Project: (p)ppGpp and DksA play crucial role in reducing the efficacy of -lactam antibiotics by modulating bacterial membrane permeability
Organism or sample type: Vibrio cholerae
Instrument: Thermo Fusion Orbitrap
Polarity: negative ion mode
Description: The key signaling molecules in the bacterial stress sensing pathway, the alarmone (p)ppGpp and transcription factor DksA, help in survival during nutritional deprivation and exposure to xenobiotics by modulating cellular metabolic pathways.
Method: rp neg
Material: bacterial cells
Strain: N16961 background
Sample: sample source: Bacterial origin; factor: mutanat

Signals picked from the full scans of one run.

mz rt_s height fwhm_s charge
232.7640 21 6.9e3 14 -
234.7616 21 5.0e3 11 -
595.6638 21 4.7e3 19 -
420.2507 21 3.9e3 11 -
204.9320 21 3.5e3 7 -
372.8396 21 2.9e3 12 -
230.7664 23 6.9e3 9 -
138.8600 23 6.7e3 19 -
385.8337 23 5.7e3 18 -
283.9135 23 4.4e3 12 -
163.8820 23 4.4e3 14 -
100.0038 23 4.0e3 27 -
160.8438 23 3.3e3 21 -
102.9334 24 1.5e4 33 -
342.8548 24 5.7e3 14 -
325.9012 24 4.5e3 11 -
271.9243 24 3.7e3 16 -
173.0067 24 3.6e3 18 -
193.9267 24 3.6e3 16 -
148.9187 26 3.3e4 23 -
209.9191 26 2.8e4 18 -
182.9193 26 1.7e4 11 -
216.8804 26 1.5e4 7 -
228.9048 26 1.5e4 14 -
416.8468 26 1.2e4 18 -
161.8850 26 1.1e4 12 -
311.8521 26 1.1e4 12 -
307.8907 26 1.1e4 11 -
213.8831 26 8.5e3 11 -
101.9408 26 8.3e3 12 -
340.8598 26 7.2e3 7 -
302.8989 26 6.0e3 7 -
326.8467 26 5.9e3 11 -
247.8925 26 5.9e3 7 -
295.9055 26 5.8e3 11 -
196.9218 26 5.8e3 23 -
304.8696 26 5.0e3 11 -
172.9578 26 4.6e3 11 -
241.8827 26 4.6e3 11 -
182.9547 26 4.0e3 11 -
141.0555 26 3.9e3 11 -
351.8676 26 3.8e3 11 -
138.8899 26 3.3e3 11 -
250.8876 26 2.9e3 11 -
114.9339 28 2.9e4 14 -
257.9138 28 2.6e4 14 -
260.9164 28 2.4e4 23 -
309.8565 28 2.4e4 11 -
348.8594 28 2.3e4 16 -
118.9268 28 2.0e4 12 -
205.9359 28 1.7e4 12 -
335.8912 28 1.7e4 12 -
221.9469 28 1.6e4 16 -
99.9256 28 1.6e4 14 -
91.0140 28 1.6e4 16 -
320.8645 28 1.5e4 14 -
221.8426 28 1.5e4 9 -
255.8222 28 1.3e4 11 -
257.8193 28 1.2e4 11 -
353.8962 28 1.1e4 14 -
323.9002 28 1.1e4 11 -
143.9353 28 1.0e4 14 -
257.8567 28 9.7e3 12 -
256.8934 28 9.6e3 11 -
292.9090 28 8.4e3 9 -
377.8439 28 7.6e3 12 -
104.9288 28 7.2e3 14 -
197.8078 28 6.7e3 9 -
121.9439 28 6.3e3 27 -
324.8817 28 6.2e3 9 -
90.7729 28 5.9e3 25 -
152.9253 28 5.7e3 14 -
289.8856 28 4.2e3 12 -
144.9233 30 3.4e4 9 -
173.9261 30 3.1e4 9 -
100.9335 30 3.1e4 9 -
228.9603 30 2.9e4 27 -
129.9362 30 2.8e4 9 -
275.8798 30 2.6e4 9 -
219.8454 30 2.3e4 9 -
163.9412 30 2.0e4 12 -
224.9214 30 1.8e4 14 -
265.8511 30 1.8e4 9 -
261.8511 30 1.6e4 9 -
209.8338 30 7.4e3 7 -
320.9036 30 7.2e3 9 -
134.8945 30 6.4e3 7 -
274.8591 30 6.0e3 12 -
237.9077 30 5.8e3 7 -
160.8926 30 5.2e3 18 -
244.8847 30 4.5e3 7 -
491.8246 30 3.9e3 21 -
365.8861 31 3.0e4 7 -
164.9272 31 2.8e4 7 -
343.8937 31 2.5e4 5 -
178.9489 31 1.1e4 5 -
116.9207 31 6.3e3 9 -
184.9160 33 3.2e4 5 -
462.8784 33 2.0e4 9 -
367.9067 33 2.0e4 7 -
